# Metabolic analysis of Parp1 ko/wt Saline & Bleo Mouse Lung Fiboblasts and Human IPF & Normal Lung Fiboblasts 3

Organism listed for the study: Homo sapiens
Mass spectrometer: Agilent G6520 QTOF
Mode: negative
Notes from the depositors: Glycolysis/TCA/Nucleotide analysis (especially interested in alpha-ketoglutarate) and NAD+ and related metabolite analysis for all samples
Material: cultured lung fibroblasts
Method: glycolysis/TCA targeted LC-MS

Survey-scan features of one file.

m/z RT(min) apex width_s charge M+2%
157.122 2.24 6.6e3 40 1 -
165.040 2.24 4.4e3 39 - -
185.112 2.24 3.4e3 32 1 -
299.179 2.24 2.9e3 32 - -
205.160 2.24 2.0e3 10 - -
473.216 2.25 8.6e3 35 1 -
223.027 2.25 6.3e3 40 1 -
205.158 2.30 2.1e3 21 - -
336.326 2.35 2.4e3 27 - -
313.078 2.42 3.8e3 40 - -
121.029 2.59 2.9e4 26 1 -
409.310 2.59 7.2e3 9 1 -
93.034 2.59 1.9e3 20 - -
123.044 2.60 6.4e4 28 1 -
235.179 2.60 3.2e3 11 - -
794.547 2.60 3.1e3 11 1 44
955.971 2.62 3.0e5 27 1 33
966.995 2.62 1.6e4 32 1 5
120.038 2.62 1.5e4 32 - -
940.000 2.62 1.2e4 14 1 3
855.976 2.62 9.5e3 26 1 30
199.076 2.62 7.3e3 15 1 -
896.016 2.62 6.1e3 16 - -
737.533 2.62 4.8e3 13 - -
983.994 2.62 3.3e3 17 1 -
728.994 2.62 2.5e3 20 - -
715.972 2.62 2.2e3 14 - -
755.983 2.62 2.1e3 20 - -
233.154 2.65 7.0e3 8 1 -
734.532 2.65 5.6e3 10 1 52
211.076 2.65 2.9e3 6 - -
566.381 2.65 2.2e3 9 1 28
105.034 2.65 1.9e3 11 - -
229.086 2.67 5.7e4 10 1 2
761.580 2.67 4.9e3 9 1 -
554.343 2.67 4.0e3 9 1 -
530.299 2.67 3.1e3 11 1 37
556.319 2.67 2.4e3 12 - -
580.358 2.67 2.3e3 10 1 -
542.337 2.67 2.1e3 11 - -
552.332 2.67 2.1e3 7 1 -
335.128 2.69 3.2e3 11 1 -
259.097 2.70 9.2e4 11 1 -
153.055 2.70 3.6e4 13 1 2
151.042 2.70 3.7e3 12 - -
241.089 2.72 3.9e3 12 1 -
401.114 2.72 2.9e3 14 1 32
297.071 2.72 2.7e3 14 1 -
257.081 2.72 2.0e3 14 - -
295.073 2.73 6.6e3 13 - -
365.138 2.73 6.4e3 14 1 -
135.044 2.75 4.4e3 14 - -
296.077 2.75 2.4e3 12 - -
766.537 2.78 1.2e4 23 - -
764.523 2.78 8.0e3 17 1 -
746.512 2.78 3.7e3 17 1 -
738.512 2.78 3.0e3 17 - -
768.544 2.80 2.3e3 23 1 -
748.526 2.82 6.0e3 21 - -
271.096 2.83 2.9e3 18 - -
245.077 2.83 2.8e3 31 - -
762.516 2.83 2.0e3 10 - -
395.149 2.85 8.0e3 14 - -
722.511 2.85 7.1e3 19 1 -
767.540 2.85 5.8e3 23 - -
750.539 2.85 4.3e3 23 1 -
431.125 2.85 3.2e3 16 1 44
326.100 2.85 3.0e3 12 - -
289.107 2.87 5.6e4 14 1 3
749.530 2.87 2.8e3 17 - -
325.084 2.88 9.2e3 14 - -
327.083 2.88 3.4e3 14 1 -
396.152 2.90 2.1e3 15 - -
742.536 2.92 2.0e3 22 - -
281.052 2.93 3.0e3 35 1 36
183.066 2.93 2.0e3 17 - -
388.153 3.02 2.7e3 16 - -
461.135 3.03 2.1e3 18 - -
319.118 3.05 9.2e3 18 1 -
425.159 3.05 5.6e3 16 - -
326.109 3.05 3.6e3 28 - -
302.066 3.07 3.9e3 37 - -
355.094 3.07 3.1e3 17 1 38
261.060 3.10 2.1e3 42 - -
869.530 3.12 6.5e3 14 1 -
865.501 3.13 2.0e4 15 1 -
867.514 3.13 1.6e4 13 1 -
134.046 3.13 4.3e3 47 - -
839.486 3.15 3.5e3 16 - -
846.536 3.15 2.2e3 15 1 -
841.501 3.18 1.6e4 14 1 -
843.515 3.20 1.2e4 15 1 -
819.516 3.22 2.9e4 15 1 -
817.501 3.22 1.4e4 14 1 -
845.530 3.22 5.5e3 14 - -
792.496 3.22 2.6e3 15 - -
815.486 3.23 2.4e3 16 1 -
795.516 3.25 1.2e4 16 1 -
793.501 3.25 1.0e4 15 1 -
489.276 3.25 3.1e3 13 1 -
